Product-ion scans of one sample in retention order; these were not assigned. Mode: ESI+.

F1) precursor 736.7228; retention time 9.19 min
# Peak m/z	Int.
59.0628	10
179.0006	9
369.3477	7
431.2822	14
449.2941	5
549.4819	7
575.5265	7
576.5075	9
577.5104	29
683.5735	8
701.5604	27
701.5923	13
719.5798	20
736.7253	100

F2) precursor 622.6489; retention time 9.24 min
# Peak m/z	Int.
195.0350	1
236.2397	1
254.2821	2
264.2669	2
268.2997	19
286.3097	3
354.3683	7
371.0542	7
429.1100	1
548.5693	1
604.6336	30
605.5706	1
605.6091	1
622.6428	100

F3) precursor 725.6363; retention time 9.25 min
# Peak m/z	Int.
59.0631	12
195.0372	1
369.3491	1
542.4820	1
665.4052	1
665.5049	1
665.6484	1
666.4666	1
666.4837	1
707.6797	1
708.5768	1
708.6355	1
723.3264	1
725.6348	100

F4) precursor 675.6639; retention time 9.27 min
# Peak m/z	Int.
281.2846	3
360.3508	43
638.5773	5
640.6227	100
641.6909	9
641.7206	3
641.9249	3
642.0661	8
642.2827	18
642.4794	13
642.6697	10
642.8835	3
658.6354	6
675.6606	8

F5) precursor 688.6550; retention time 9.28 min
# Peak m/z	Int.
137.1315	1
189.1695	1
219.2113	1
243.2116	1
319.2222	3
320.2328	3
367.3555	2
369.3514	27
371.3644	3
397.2306	2
653.6160	6
671.5403	2
671.5730	8
688.6517	100

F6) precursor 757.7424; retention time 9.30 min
# Peak m/z	Int.
55.0571	1
83.0870	3
100.1132	42
184.0743	1
337.2393	8
338.2437	7
355.2530	1
552.5091	1
637.5458	1
696.5766	1
697.5815	23
715.5893	1
755.3038	1
757.7421	100

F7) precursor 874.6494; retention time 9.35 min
# Peak m/z	Int.
195.0359	7
196.0400	1
217.0179	48
563.4968	1
575.4713	1
577.5174	2
601.4864	1
680.6175	100
857.7068	2
857.7362	1
874.6436	98

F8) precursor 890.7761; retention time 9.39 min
# Peak m/z	Int.
573.4854	17
577.5128	26
590.4842	7
591.4902	11
592.4998	7
593.5033	8
599.4986	22
601.5167	8
603.5266	7
617.5038	7
837.7310	7
855.7394	86
873.7418	9
890.7708	100

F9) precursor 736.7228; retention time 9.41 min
# Peak m/z	Int.
265.2521	2
431.2834	2
437.3604	27
439.3767	5
463.3746	40
465.3929	4
491.4066	3
549.4851	11
575.5014	3
577.5164	100
603.5310	3
637.6644	7
701.5749	6
719.6005	3

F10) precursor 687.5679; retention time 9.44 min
# Peak m/z	Int.
135.1172	1
147.1184	2
161.1317	2
203.1817	2
215.1782	1
233.2264	1
243.2077	2
247.2454	1
259.2423	1
301.2172	2
318.2097	2
319.2269	16
369.3499	64
687.5593	100

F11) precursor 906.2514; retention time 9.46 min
# Peak m/z	Int.
59.0635	2
207.0297	1
221.0830	3
266.9986	1
281.0541	5
295.1033	2
341.0149	6
355.0662	11
415.0419	2
429.0844	20
503.0894	2
503.1158	1
871.7639	1
906.2520	100

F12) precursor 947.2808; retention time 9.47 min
# Peak m/z	Int.
59.0633	4
59.0710	1
100.1160	1
253.0850	2
753.6317	1
778.8740	1
780.5429	1
880.5302	1
887.2878	1
887.5148	1
887.5653	1
887.5947	1
896.5690	1
947.2838	100

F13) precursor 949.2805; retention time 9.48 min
# Peak m/z	Int.
59.0635	6
100.1135	1
755.5706	3
755.6143	13
767.6264	2
804.6132	1
867.7224	2
889.3195	1
889.5913	4
889.6268	1
889.6899	1
931.7434	2
945.7297	1
949.2827	100

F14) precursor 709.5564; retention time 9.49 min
# Peak m/z	Int.
59.0637	29
161.1333	9
217.0160	8
295.2215	12
341.2078	100
367.3357	17
368.3447	11
369.3510	35
370.3487	46
370.3670	17
604.5466	8
651.2086	8
673.5755	8
674.5908	33

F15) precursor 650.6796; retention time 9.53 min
# Peak m/z	Int.
264.2676	4
268.2998	3
282.2816	1
282.3145	13
296.3298	5
300.3255	2
314.3405	1
354.3726	1
368.3878	4
382.4076	2
614.6125	2
632.6553	39
633.6502	1
650.6774	100

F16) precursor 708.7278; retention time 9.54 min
# Peak m/z	Int.
59.0630	11
295.2283	8
367.3476	3
369.3531	23
370.3600	8
371.3701	3
411.3586	4
593.5109	3
593.5573	4
673.5837	12
673.6365	5
691.5650	10
691.6070	10
708.7285	100

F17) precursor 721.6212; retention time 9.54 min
# Peak m/z	Int.
59.0633	10
451.2142	1
719.3112	1
721.6199	100

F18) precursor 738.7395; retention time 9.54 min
# Peak m/z	Int.
183.1752	2
211.2053	2
265.2515	2
439.3764	78
465.3915	70
467.4066	58
493.4221	100
495.4356	31
521.4539	83
523.4656	2
549.4861	89
577.5139	16
721.6332	4
736.2918	2

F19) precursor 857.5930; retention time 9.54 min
# Peak m/z	Int.
59.0627	4
116.9679	4
195.0356	60
439.3705	3
493.4227	2
662.5632	2
663.5605	2
762.4925	12
774.5341	6
792.5476	9
797.4512	8
797.5891	3
822.5921	5
857.5919	100

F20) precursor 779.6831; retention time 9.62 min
# Peak m/z	Int.
59.0636	11
221.0504	2
222.0503	1
473.3358	2
474.3262	4
492.3422	2
577.5002	2
578.5126	3
726.5870	1
744.6216	19
761.6526	1
761.7614	1
762.6315	3
779.6805	100

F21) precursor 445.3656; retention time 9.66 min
# Peak m/z	Int.
137.0603	3
139.0758	11
165.0536	3
165.0903	3
193.0874	4
203.1087	3
289.2889	6
307.2987	11
385.3362	3
399.3612	4
403.3543	4
417.3704	8
427.3557	11
445.3644	100

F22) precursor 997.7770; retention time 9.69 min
# Peak m/z	Int.
116.9681	5
167.0712	7
184.0723	23
195.0384	19
445.3690	100
445.4101	6
446.3755	8
485.4038	6
503.4125	34
921.7238	7
939.6946	6
939.7592	14
980.7092	9
997.7806	61

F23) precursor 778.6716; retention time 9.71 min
# Peak m/z	Int.
221.0497	17
473.3267	21
479.4095	22
481.4237	52
493.4236	16
507.4390	42
519.4423	31
522.5208	19
533.4570	17
535.4680	17
547.4670	20
561.4842	37
575.5020	24
743.6150	100

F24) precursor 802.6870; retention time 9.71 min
# Peak m/z	Int.
184.0759	3
264.2674	8
481.4220	3
502.4990	7
503.4025	5
505.4221	6
522.5199	3
547.4767	3
573.4875	3
575.5005	3
601.5134	20
784.7461	56
785.6684	3
802.6862	100

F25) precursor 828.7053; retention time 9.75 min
# Peak m/z	Int.
264.2683	6
507.4370	6
530.5244	7
531.4362	3
533.4514	4
557.4572	3
569.4548	3
571.4706	4
573.4849	11
599.5009	4
810.7598	41
811.6816	4
821.6511	6
828.7003	100

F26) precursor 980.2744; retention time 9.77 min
# Peak m/z	Int.
221.0878	4
281.0526	8
295.1097	4
341.0124	5
355.0692	5
429.0866	13
503.1032	12
503.1336	3
786.5673	6
786.5928	5
897.6714	3
898.7077	3
920.5825	5
980.2600	100

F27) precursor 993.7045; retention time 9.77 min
# Peak m/z	Int.
116.9674	7
195.0363	100
411.0450	1
672.4982	3
799.6075	2
799.6534	1
823.6629	1
847.6721	3
848.6194	1
933.5749	1
933.6355	2
976.7714	1
993.7059	85

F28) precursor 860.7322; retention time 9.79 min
# Peak m/z	Int.
313.2717	3
547.4799	1
549.4850	66
551.4980	30
573.4853	4
575.4979	6
577.5128	14
587.4680	5
589.4820	2
601.5172	1
825.6862	1
843.7014	17
847.6660	4
860.7272	100

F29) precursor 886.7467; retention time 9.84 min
# Peak m/z	Int.
313.2724	3
337.2734	1
573.4827	3
575.4999	100
577.5154	42
587.4631	2
589.4800	2
599.5002	3
601.5135	1
603.5306	3
613.4766	6
851.7018	4
869.7166	28
886.7416	77

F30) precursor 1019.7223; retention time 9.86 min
# Peak m/z	Int.
116.9672	6
195.0358	100
825.6823	1
825.7541	3
847.6719	2
873.6695	2
873.7296	3
874.7078	3
876.6916	3
923.6563	1
1019.7167	84

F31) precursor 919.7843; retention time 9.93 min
# Peak m/z	Int.
311.2469	10
573.4855	63
574.4891	100
597.4847	24
598.4891	45
599.5010	12
600.5033	26
621.4815	18
622.4873	37
623.5030	11
624.5017	22
647.4968	12
648.5023	33
902.7271	59

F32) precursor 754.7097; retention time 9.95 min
# Peak m/z	Int.
211.2095	2
225.2190	2
239.2358	2
453.3928	5
467.4056	17
479.8885	2
480.9683	1
481.4231	89
495.4399	81
509.4541	100
523.4703	23
537.4839	53
551.4990	14
565.5176	12

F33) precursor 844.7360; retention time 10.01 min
# Peak m/z	Int.
261.2218	9
263.2371	13
545.4525	45
547.4665	100
549.4843	45
571.4681	38
573.4817	81
575.4984	17
599.4970	88
601.5123	28
809.6953	17
827.7032	77
842.0271	8
844.7286	63

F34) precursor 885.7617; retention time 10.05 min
# Peak m/z	Int.
59.0640	27
868.7249	1
875.7039	3
882.8270	2
882.9198	2
885.7490	100

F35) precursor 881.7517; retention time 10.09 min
# Peak m/z	Int.
135.1176	4
149.1321	5
163.1484	4
177.1646	4
197.0817	84
198.0836	20
237.1123	6
251.1270	4
263.1258	4
668.6286	4
782.6145	5
799.6819	8
846.6718	8
864.6871	100

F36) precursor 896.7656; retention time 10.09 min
# Peak m/z	Int.
261.2217	8
263.2374	10
337.2740	8
550.4888	4
573.4847	8
597.4830	56
599.4973	100
601.1041	5
601.5119	56
625.5148	9
861.7288	15
879.7349	93
893.8905	7
896.7592	82

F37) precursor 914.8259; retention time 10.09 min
# Peak m/z	Int.
59.0632	2
88.0772	1
339.2890	2
577.5148	7
599.4956	1
601.5159	8
603.5317	100
605.5477	4
615.4937	7
627.5283	1
879.7350	2
897.7467	22

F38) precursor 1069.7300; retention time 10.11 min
# Peak m/z	Int.
207.0327	1
217.0183	1
221.0844	6
222.0857	2
281.0527	2
295.1024	5
296.1027	2
369.1206	5
370.1250	2
875.7054	100
1069.7321	12

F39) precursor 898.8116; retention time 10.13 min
# Peak m/z	Int.
575.4933	6
597.4866	13
598.4895	43
599.4962	70
600.5043	88
601.5081	100
602.5207	49
603.5237	54
625.5081	6
626.5181	6
627.5233	6
863.7321	14
881.7448	98
895.8878	6

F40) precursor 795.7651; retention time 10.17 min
# Peak m/z	Int.
494.4261	4
495.4388	41
496.4426	63
521.4545	56
522.4575	100
523.4692	28
524.4728	53
549.4847	40
550.4891	88
551.4991	7
552.5049	15
577.5172	17
578.5190	47
778.6921	5

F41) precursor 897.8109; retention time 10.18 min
# Peak m/z	Int.
550.4868	14
574.4876	12
575.4997	67
576.5029	100
597.4839	25
598.4883	48
599.4993	38
600.5026	70
601.5159	26
602.5182	50
623.5004	21
624.5035	46
626.5181	25
880.7401	87

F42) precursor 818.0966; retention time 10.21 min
# Peak m/z	Int.
184.0749	15
509.4451	13
509.4664	9
518.5250	100
519.4422	14
521.4545	9
523.4702	60
537.4840	19
537.5018	26
545.4518	11
573.4927	29
760.5841	25
800.7783	42
800.8188	25

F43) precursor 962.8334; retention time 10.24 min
# Peak m/z	Int.
116.1095	4
575.4990	3
877.7153	100
878.7021	3
879.6956	8
880.6776	3
880.7273	22
902.6558	8
902.6971	5
903.6434	3
918.7165	8
927.7673	4
945.6412	4
945.7781	3

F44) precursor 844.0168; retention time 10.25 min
# Peak m/z	Int.
250.2598	29
509.4424	38
509.4566	50
523.4633	47
535.4760	28
544.5529	52
545.4501	53
549.4614	40
549.4902	90
563.5195	100
573.4714	65
577.5184	52
599.5121	38
827.6892	33

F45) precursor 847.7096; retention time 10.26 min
# Peak m/z	Int.
547.4683	44
548.4706	66
549.4822	77
550.4844	98
551.4979	15
552.5037	26
573.4829	71
574.4852	100
575.4976	60
576.5001	88
578.5165	13
601.5146	34
602.5170	68
830.7227	42

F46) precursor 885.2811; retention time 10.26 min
# Peak m/z	Int.
563.4959	28
564.5070	12
580.8221	40
581.8295	30
587.5017	13
589.5073	7
599.4930	8
611.4952	9
612.8838	24
613.8875	10
866.8214	27
867.7341	9
868.7325	10
885.2820	100

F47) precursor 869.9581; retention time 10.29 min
# Peak m/z	Int.
262.2514	18
572.5620	33
572.6057	55
573.4916	75
574.4839	41
575.5084	55
579.5267	55
596.5699	52
597.4941	28
598.5958	28
599.5031	24
811.6327	61
852.6995	100
852.7954	75

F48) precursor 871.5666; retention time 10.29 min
# Peak m/z	Int.
524.4682	29
552.5023	32
572.4645	36
573.4848	58
574.4869	72
575.4987	70
576.5023	60
597.4772	31
598.4877	62
599.4953	50
600.4941	56
604.5330	32
854.7195	100
855.7286	19

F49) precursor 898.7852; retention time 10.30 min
# Peak m/z	Int.
263.2369	12
337.2731	8
339.2889	10
575.4998	29
599.4967	98
601.5117	100
603.1230	8
603.5272	44
625.5151	27
627.5317	11
863.7434	20
881.7505	97
895.9015	9
898.7755	73

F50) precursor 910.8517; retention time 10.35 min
# Peak m/z	Int.
563.5024	38
589.5181	100
591.5315	16
611.5017	23
612.6077	10
613.5166	19
623.5012	29
625.5139	18
630.6178	8
637.5169	11
651.5322	10
828.7083	26
892.8406	55
893.7539	42

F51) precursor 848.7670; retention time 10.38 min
# Peak m/z	Int.
237.2215	5
239.2373	5
265.2525	8
313.2735	5
549.4813	100
551.0197	10
551.5001	31
575.4964	97
577.0710	8
577.5115	81
603.5286	66
831.7380	23
846.0465	7
848.7586	43

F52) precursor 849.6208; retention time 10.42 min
# Peak m/z	Int.
239.2373	5
313.2732	5
549.4827	67
550.4853	79
551.4979	52
552.5010	65
575.4971	82
576.5007	100
577.5133	49
578.5157	62
603.5311	19
604.5338	40
832.7408	15
847.0453	6

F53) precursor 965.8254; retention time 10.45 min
# Peak m/z	Int.
59.0629	6
337.2769	1
577.5215	2
603.5371	5
625.5140	4
651.5224	2
651.5518	1
879.7189	1
880.7426	22
883.7927	1
905.6500	1
905.7396	2
921.7146	1
965.8205	100

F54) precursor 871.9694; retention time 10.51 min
# Peak m/z	Int.
265.2542	13
563.4984	98
565.5146	52
572.5719	41
573.4999	12
574.4825	30
574.5900	42
575.5034	84
577.5136	78
589.5135	100
591.5283	35
600.4982	21
603.5320	81
854.8290	19

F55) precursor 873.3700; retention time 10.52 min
# Peak m/z	Int.
552.5039	4
573.4830	20
574.4886	23
575.4985	85
576.5037	100
577.5161	15
578.5238	17
599.5053	43
600.5045	66
601.5167	17
602.5225	20
838.7280	4
855.7339	8
856.7413	38

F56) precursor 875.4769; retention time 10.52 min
# Peak m/z	Int.
263.2373	9
313.2731	6
574.4888	7
575.4987	91
576.5019	93
577.5138	89
578.5168	89
601.5142	96
602.5174	100
603.5332	14
604.5329	23
840.7476	8
858.7568	40
872.9786	7

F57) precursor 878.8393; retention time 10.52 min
# Peak m/z	Int.
575.4991	16
576.5057	33
577.5092	74
578.5137	100
579.5191	92
580.5256	73
581.5305	44
601.5175	13
602.5185	29
603.5231	62
604.5256	91
605.5276	67
606.5463	9
861.7695	24

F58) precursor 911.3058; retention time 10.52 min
# Peak m/z	Int.
578.5084	1
581.5240	1
605.8452	2
606.8420	21
607.8492	27
608.8589	22
609.8647	15
610.8679	12
611.8793	11
612.8819	5
613.8918	3
614.9056	1
908.3393	1
911.3025	100

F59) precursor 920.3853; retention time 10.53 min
# Peak m/z	Int.
577.5221	2
612.8927	2
613.8901	33
614.8930	86
615.8967	100
616.9037	5
917.3745	1

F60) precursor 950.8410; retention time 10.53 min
# Peak m/z	Int.
295.2419	3
313.2513	8
339.2865	6
577.5145	11
603.5314	100
605.5449	7
627.5303	11
629.5471	24
649.5167	15
651.5320	45
653.5443	9
677.5504	8
868.7375	4
933.7861	34

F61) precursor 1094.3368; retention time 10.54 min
# Peak m/z	Int.
116.9678	3
184.0745	1
195.0357	87
196.0348	4
237.0801	8
879.6916	1
879.7377	5
879.7712	1
931.7702	2
999.7479	1
1028.8132	1
1028.8915	1
1040.8911	1
1094.3484	100

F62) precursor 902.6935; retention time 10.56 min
# Peak m/z	Int.
577.5135	19
578.5189	37
579.5220	36
600.5045	25
601.5117	52
602.5189	86
603.5226	100
604.5340	69
605.5381	72
607.5530	9
628.5361	32
629.5396	41
867.7651	12
885.7756	64

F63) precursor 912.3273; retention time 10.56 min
# Peak m/z	Int.
565.5109	14
591.5276	100
607.8556	17
608.8526	17
609.8645	17
610.8685	13
613.5156	23
614.6214	9
625.5152	24
627.5270	9
632.6349	9
894.8539	34
895.7686	22
905.7451	25

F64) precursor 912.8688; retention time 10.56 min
# Peak m/z	Int.
264.2673	12
287.2362	9
565.5143	16
591.5331	100
613.5134	24
614.6179	13
615.5253	7
625.5145	27
627.5313	9
630.6154	8
632.6257	20
639.5304	7
894.8574	77
895.7653	29

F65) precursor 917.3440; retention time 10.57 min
# Peak m/z	Int.
59.0632	1
591.5278	1
603.5139	1
611.8787	6
612.8835	67
613.8882	36
614.8931	3
616.5423	1
617.5338	2
619.5644	1
917.3406	100

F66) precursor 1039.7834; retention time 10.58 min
# Peak m/z	Int.
116.9701	5
195.0360	100
845.6812	3
851.7787	4
856.7472	3
877.8024	2
881.7200	6
881.7548	11
881.7863	3
893.7278	3
957.8134	3
986.7647	4
1004.7502	8
1039.7816	83

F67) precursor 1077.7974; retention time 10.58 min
# Peak m/z	Int.
116.9664	5
134.9807	1
195.0358	83
855.7086	1
882.7637	3
883.7565	22
1074.3352	1
1077.7941	100

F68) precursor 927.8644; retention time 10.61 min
# Peak m/z	Int.
577.5173	40
578.5213	62
603.5341	31
604.5361	51
605.5477	32
606.5513	56
625.5146	16
626.5198	33
627.5330	43
628.5349	90
630.5488	14
653.5469	30
654.5517	67
910.7908	100

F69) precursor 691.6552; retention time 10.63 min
# Peak m/z	Int.
135.1183	2
147.1178	3
161.1340	4
175.1489	2
215.1796	2
233.2272	2
243.2114	3
244.2142	2
257.2270	2
259.2421	2
287.2728	2
369.3512	84
370.3547	100
674.5888	4

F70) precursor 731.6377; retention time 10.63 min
# Peak m/z	Int.
59.0629	39
133.0879	3
147.1191	1
184.0732	15
184.0948	2
243.2106	2
258.2323	3
273.2559	2
369.3467	31
369.3866	1
370.3465	8
370.3610	23
722.9471	14
731.6431	100

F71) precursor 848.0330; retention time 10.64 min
# Peak m/z	Int.
523.4584	9
548.4694	12
549.4825	37
550.4775	31
551.4976	100
573.4778	18
574.4888	34
575.5057	47
576.4995	11
576.5163	6
577.5121	21
579.5374	13
602.5222	9
603.5322	8

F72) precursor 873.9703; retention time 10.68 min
# Peak m/z	Int.
573.4872	17
574.4882	27
574.5854	28
575.5051	60
576.5068	100
577.5200	21
578.5299	13
599.5028	35
600.5031	84
601.5109	21
602.5223	18
602.6115	15
856.7424	50
856.8304	10

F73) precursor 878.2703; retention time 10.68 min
# Peak m/z	Int.
265.2538	3
575.5017	5
576.5059	10
577.5161	62
578.5191	100
579.5244	31
580.5344	9
581.5377	2
603.5322	38
604.5352	80
605.5402	22
606.5500	2
860.7742	4
861.7767	2

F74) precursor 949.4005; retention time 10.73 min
# Peak m/z	Int.
611.9027	1
612.8831	14
613.8882	6
642.8597	1
643.9401	2
644.9418	26
645.9468	13
646.9615	1
907.7659	5
946.3155	1
946.3810	1
949.3907	100

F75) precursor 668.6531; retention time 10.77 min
# Peak m/z	Int.
135.1175	2
147.1172	3
148.1209	2
149.1316	2
161.1328	3
162.1361	2
175.1483	2
243.2102	2
244.2148	3
259.2392	2
260.2454	2
369.3518	46
370.3549	100
371.3584	76

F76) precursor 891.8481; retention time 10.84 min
# Peak m/z	Int.
577.5149	17
578.5182	31
589.5153	8
590.5166	16
591.5314	52
592.5351	100
593.5466	6
594.5476	12
603.5297	25
604.5349	51
606.5500	7
617.5455	16
618.5495	36
874.7855	6

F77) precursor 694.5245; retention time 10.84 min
# Peak m/z	Int.
135.1176	2
147.1173	2
148.1198	1
149.1342	1
161.1332	3
162.1360	2
243.2122	1
244.2168	2
288.2764	1
369.3528	44
370.3556	100
371.3592	63
579.5327	30
677.6033	2

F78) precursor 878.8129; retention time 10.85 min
# Peak m/z	Int.
239.2375	4
265.2532	7
551.5020	19
577.5137	99
578.5280	5
579.0914	6
579.5283	86
581.1124	6
605.5443	100
607.1598	7
607.5481	7
861.7855	11
875.9977	8
878.8071	56

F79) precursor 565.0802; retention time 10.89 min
# Peak m/z	Int.
116.9692	3
195.0361	25
252.9579	1
268.9506	3
294.9994	1
310.9969	4
329.0070	13
353.0435	3
371.0544	100
565.0798	7

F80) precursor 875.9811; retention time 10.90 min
# Peak m/z	Int.
263.2387	3
265.2513	2
575.5004	48
576.5034	91
577.5146	55
578.5189	77
601.5140	43
602.5200	100
602.6293	2
603.5289	12
604.5339	9
840.7568	3
858.7570	18
872.9749	3

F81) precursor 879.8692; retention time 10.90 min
# Peak m/z	Int.
239.2371	2
265.2523	3
551.5019	4
552.5048	6
577.5146	70
578.5179	92
579.5298	69
580.5325	88
605.5456	71
606.5487	100
607.5585	2
608.5605	4
862.7875	8
876.9988	6

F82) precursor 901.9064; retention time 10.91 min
# Peak m/z	Int.
577.5161	5
578.5250	7
600.4916	5
601.5123	50
602.5186	100
602.6193	38
603.5345	28
604.5331	53
604.6359	5
627.5277	6
628.5382	7
883.7690	18
884.7729	29
884.8762	15

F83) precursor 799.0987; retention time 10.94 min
# Peak m/z	Int.
184.0718	5
217.0176	64
369.3427	4
393.0430	4
411.0480	100
524.4680	7
525.4850	3
587.0272	4
587.0540	3
587.0752	1
605.0717	44
667.9801	2
799.0872	8
799.1078	10

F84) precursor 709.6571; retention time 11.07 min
# Peak m/z	Int.
59.0632	30
89.0620	1
133.0845	2
195.0373	3
369.3540	2
594.4909	2
649.4095	1
649.5786	1
673.6786	1
692.4236	1
692.4459	1
700.9293	4
701.4377	1
709.6545	100

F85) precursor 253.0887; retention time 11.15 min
# Peak m/z	Int.
59.0635	46
88.9374	3
114.9524	2
116.9688	74
134.9791	7
150.9554	1
152.9881	3
193.0028	3
195.0361	100
253.0897	11

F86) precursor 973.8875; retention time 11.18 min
# Peak m/z	Int.
59.0628	2
575.4999	1
601.5145	2
602.5203	1
603.5441	2
604.5328	5
672.5988	1
673.6131	5
674.6126	14
675.6367	2
676.6282	4
956.8604	1
970.7759	2
973.8886	100

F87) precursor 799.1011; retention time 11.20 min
# Peak m/z	Int.
217.0181	61
393.0308	2
409.7365	1
411.0464	100
587.0578	5
605.0726	31
799.0984	19

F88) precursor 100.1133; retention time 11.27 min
# Peak m/z	Int.
53.0061	1
53.0413	3
55.0577	100
83.0871	71
100.1134	59

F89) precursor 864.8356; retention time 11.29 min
# Peak m/z	Int.
549.4815	1
563.5372	23
565.5515	75
577.5151	19
579.5321	4
591.5672	100
593.5857	6
605.5463	4
619.6019	3
847.8041	16
864.8245	84

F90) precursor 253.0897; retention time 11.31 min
# Peak m/z	Int.
59.0636	45
88.9376	3
114.9521	3
116.9691	78
134.9797	6
150.9565	2
152.9896	3
193.0020	2
195.0366	100
253.0883	11

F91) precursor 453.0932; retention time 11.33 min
# Peak m/z	Int.
195.0354	2
217.0162	31
217.1178	2
258.2290	1
259.0652	100
348.8799	1
393.1895	3
453.0930	29

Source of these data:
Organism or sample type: Homo sapiens
Clinical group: healthy control
Material: fasted plasma
Method: positive mode QTOF
Dataset: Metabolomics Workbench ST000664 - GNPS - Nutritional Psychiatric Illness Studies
